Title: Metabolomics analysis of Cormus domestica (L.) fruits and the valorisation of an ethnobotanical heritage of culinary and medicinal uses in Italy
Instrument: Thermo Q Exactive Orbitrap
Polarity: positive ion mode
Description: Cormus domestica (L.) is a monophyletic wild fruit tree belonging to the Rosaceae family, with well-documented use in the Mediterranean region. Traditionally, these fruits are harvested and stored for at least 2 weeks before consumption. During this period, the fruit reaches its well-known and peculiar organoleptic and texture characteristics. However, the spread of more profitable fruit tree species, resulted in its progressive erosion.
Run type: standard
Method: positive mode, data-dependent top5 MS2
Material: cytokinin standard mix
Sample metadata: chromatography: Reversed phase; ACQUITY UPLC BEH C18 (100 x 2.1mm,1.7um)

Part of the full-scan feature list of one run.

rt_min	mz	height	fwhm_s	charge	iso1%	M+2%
9.22	262.916	2.5e5	203	-	-	-
9.22	144.138	2.1e5	19	-	-	-
9.22	258.096	2.1e5	9	-	-	-
9.22	317.209	2.1e5	8	-	-	-
9.22	172.094	1.9e5	10	-	-	-
9.24	287.198	1.3e6	6	-	-	-
9.25	378.321	1.1e6	3	-	-	-
9.25	301.177	9.1e5	4	-	-	-
9.25	261.125	7.3e5	3	-	-	-
9.25	119.085	6.7e5	4	-	-	-
9.25	259.190	3.2e5	3	-	-	-
9.25	157.047	2.8e5	117	-	-	-
9.25	223.167	2.4e5	6	-	-	-
9.25	321.240	2.3e5	16	-	-	-
9.25	174.982	2.1e5	39	-	-	-
9.25	128.989	2.1e5	19	-	-	-
9.25	282.905	1.8e5	7	-	-	-
9.25	146.060	1.7e5	5	-	-	-
9.26	294.240	3.6e5	5	-	-	-
9.26	280.263	2.0e5	10	-	-	-
9.26	319.224	1.9e5	10	-	-	-
9.26	121.065	1.7e5	8	-	-	-
9.28	207.174	3.7e5	30	-	-	-
9.28	116.990	3.5e5	22	-	-	-
9.28	115.039	3.2e5	31	-	-	-
9.28	371.277	2.7e5	16	-	-	-
9.28	201.073	2.1e5	25	-	-	-
9.28	459.329	1.8e5	6	-	-	-
9.29	219.174	9.0e5	5	-	-	-
9.29	311.219	4.6e5	6	-	-	-
9.29	295.225	2.5e5	21	-	-	-
9.29	253.216	2.2e5	25	-	-	-
9.29	171.074	2.0e5	7	-	-	-
9.30	116.982	4.3e5	70	-	-	-
9.32	221.151	1.2e6	3	-	-	-
9.32	457.277	8.2e5	3	-	-	-
9.32	271.227	4.6e5	5	-	-	-
9.32	257.211	2.6e5	18	-	-	-
9.33	105.033	4.8e5	5	-	-	-
9.33	335.219	4.0e5	34	-	-	-
9.33	88.952	2.4e5	80	-	-	-
9.33	305.245	2.4e5	9	-	-	-
9.33	241.104	1.9e5	32	-	-	-
9.33	183.026	1.9e5	16	-	-	-
9.34	343.154	1.4e6	5	1	24	-
9.34	360.180	7.2e5	4	-	-	-
9.34	381.110	4.3e5	4	-	-	-
9.34	209.154	1.8e5	6	-	-	-
9.36	185.057	1.2e6	3	-	-	-
9.36	177.091	6.7e5	6	-	-	-
9.36	268.191	6.2e5	3	-	-	-
9.36	413.287	5.8e5	3	-	-	-
9.36	283.188	5.7e5	5	-	-	-
9.36	325.235	2.9e5	53	-	-	-
9.36	241.179	2.7e5	11	-	-	-
9.36	191.031	1.8e5	8	-	-	-
9.37	220.112	4.8e5	3	-	-	-
9.37	245.051	2.1e5	19	-	-	-
9.38	312.253	1.6e6	3	-	-	-
9.38	284.222	1.5e6	3	-	-	-
9.38	175.112	1.2e6	2	-	-	-
9.38	349.141	1.1e6	3	-	-	-
9.38	193.122	8.6e5	3	-	-	-
9.38	149.023	8.0e5	5	-	-	-
9.38	281.209	4.2e5	48	-	-	-
9.38	350.254	3.3e5	33	-	-	-
9.38	127.075	2.7e5	14	-	-	-
9.38	257.136	1.9e5	6	-	-	-
9.40	273.182	1.4e6	3	-	-	-
9.40	251.200	9.0e5	4	-	-	-
9.40	143.070	2.6e5	27	-	-	-
9.40	351.214	2.5e5	17	-	-	-
9.41	255.243	1.5e6	3	-	-	-
9.41	251.164	1.1e6	4	-	-	-
9.41	277.225	7.9e5	3	-	-	-
9.41	351.090	2.3e5	4	-	-	-
9.43	137.060	6.5e5	5	-	-	-
9.43	195.102	4.1e5	3	-	-	-
9.43	299.219	3.9e5	6	-	-	-
9.43	239.199	3.0e5	24	-	-	-
9.43	259.066	2.1e5	8	-	-	-
9.43	295.152	2.0e5	6	-	-	-
9.44	191.143	7.1e5	6	-	-	-
9.44	253.177	6.4e5	6	-	-	-
9.44	288.990	3.6e5	198	-	-	-
9.44	280.263	2.8e5	22	-	-	-
9.44	136.000	2.1e5	194	-	-	-
9.45	363.111	1.2e6	3	-	-	-
9.45	369.128	1.2e6	3	-	-	-
9.45	135.080	8.6e5	5	-	-	-
9.45	415.303	2.7e5	6	-	-	-
9.45	119.982	2.5e5	32	-	-	-
9.45	274.906	2.2e5	23	-	-	-
9.46	365.230	5.1e5	24	-	-	-
9.46	459.329	2.3e5	6	-	-	-
9.46	208.940	2.0e5	23	-	-	-
9.46	85.065	1.9e5	12	-	-	-
9.48	258.279	1.3e6	3	-	-	-
9.48	351.099	1.2e6	2	-	-	-
9.48	211.109	1.1e6	4	-	-	-
9.49	98.984	1.5e6	7	-	-	-
9.49	271.220	1.4e6	3	-	-	-
9.49	340.261	1.0e6	3	1	34	-
9.49	312.230	9.1e5	3	-	-	-
9.49	214.253	2.5e5	6	-	-	-
9.49	104.107	2.3e5	16	-	-	-
9.51	329.316	7.9e5	3	-	-	-
9.51	567.306	4.7e5	3	-	-	-
9.51	613.277	3.7e5	4	-	-	-
9.51	204.142	3.6e5	6	-	-	-
9.51	254.248	2.7e5	37	-	-	-
9.51	99.080	2.4e5	36	-	-	-
9.51	397.256	2.2e5	10	-	-	-
9.52	387.078	1.3e6	6	-	-	-
9.52	352.248	1.1e6	6	-	-	-
9.52	283.282	1.0e6	4	-	-	-
9.52	379.083	8.0e5	6	-	-	-
9.52	337.235	7.4e5	4	-	-	-
9.52	407.204	6.7e5	9	-	-	-
9.52	389.074	6.6e5	3	-	-	-
9.52	195.066	5.2e5	4	-	-	-
9.52	413.287	4.3e5	3	-	-	-
9.52	257.211	3.5e5	19	-	-	-
9.52	176.023	2.8e5	12	-	-	-
9.52	385.292	2.6e5	7	-	-	-
9.52	161.059	2.5e5	40	-	-	-
9.52	197.010	2.5e5	16	-	-	-
9.52	178.910	2.3e5	20	-	-	-
9.52	177.977	2.3e5	26	-	-	-
9.52	216.999	2.1e5	19	-	-	-
9.52	296.220	2.0e5	11	-	-	-
9.53	310.201	1.3e6	4	-	-	-
9.53	288.253	1.1e6	3	-	-	-
9.53	265.177	9.8e5	5	-	-	-
9.53	395.138	9.2e5	3	-	-	-
9.53	347.134	8.0e5	5	-	-	-
9.53	75.284	6.7e5	7	-	-	-
9.53	284.294	4.1e5	4	-	-	-
9.53	225.185	3.8e5	8	-	-	-
9.53	152.008	2.9e5	110	-	-	-
9.53	323.219	2.8e5	21	-	-	-
9.53	285.167	2.6e5	19	-	-	-
9.53	351.090	2.4e5	10	-	-	-
9.53	107.037	2.4e5	31	-	-	-
9.53	297.167	2.1e5	6	-	-	-
9.55	351.214	2.5e5	5	-	-	-
9.55	163.133	1.9e5	6	-	-	-
9.56	339.250	7.0e5	3	-	-	-
9.57	333.203	2.6e5	25	-	-	-
9.58	279.193	9.4e5	30	-	-	-
9.58	153.052	2.1e5	4	-	-	-
9.60	332.331	1.1e6	3	-	-	-
9.60	378.249	7.5e5	3	-	-	-
9.60	337.177	6.7e5	3	-	-	-
9.60	239.200	1.9e5	5	-	-	-
9.60	116.972	1.8e5	10	-	-	-
9.61	377.230	4.6e5	6	-	-	-
9.61	339.214	4.2e5	6	-	-	-
9.61	395.240	3.4e5	7	-	-	-
9.61	176.988	2.4e5	14	-	-	-
9.61	283.226	2.3e5	4	-	-	-
9.61	321.204	2.3e5	25	-	-	-
9.61	203.128	2.3e5	13	-	-	-
9.61	167.013	2.1e5	10	-	-	-
9.61	182.986	1.9e5	6	-	-	-
9.61	150.008	1.7e5	6	-	-	-
9.63	162.950	4.1e5	374	-	-	-
9.63	164.947	3.3e5	395	-	-	-
9.63	135.003	2.0e5	5	-	-	-
9.63	116.991	2.0e5	6	-	-	-
9.63	162.907	1.7e5	5	-	-	-
9.64	285.242	1.5e6	4	-	-	-
9.64	271.227	7.6e5	5	-	-	-
9.64	228.128	2.1e5	11	-	-	-
9.65	172.971	1.7e5	10	-	-	-
9.67	275.198	8.2e5	5	-	-	-
9.67	265.216	5.4e5	3	-	-	-
9.67	116.981	4.3e5	28	-	-	-
9.67	171.074	2.0e5	10	-	-	-
9.67	311.198	1.8e5	3	-	-	-
9.67	143.070	1.8e5	5	-	-	-
9.68	127.075	2.7e5	6	-	-	-
9.68	110.060	1.9e5	6	-	-	-
9.68	183.026	1.7e5	6	-	-	-
9.69	347.219	4.8e5	7	-	-	-
9.69	98.984	2.7e5	7	-	-	-
9.69	301.214	2.5e5	5	-	-	-
9.69	174.029	1.9e5	5	-	-	-
9.71	281.188	1.0e6	4	-	-	-
9.71	235.167	9.4e5	3	-	-	-
9.71	231.084	2.6e5	40	-	-	-
9.72	265.177	1.3e6	3	-	-	-
9.72	425.287	7.0e5	7	-	-	-
9.72	329.208	2.5e5	4	-	-	-
9.73	267.120	2.5e5	31	-	-	-
9.73	115.038	2.2e5	5	-	-	-
9.73	172.133	2.0e5	6	-	-	-
9.75	255.232	7.6e5	9	-	-	-
9.75	172.988	6.7e5	193	-	-	-
9.75	279.230	5.6e5	16	-	-	-
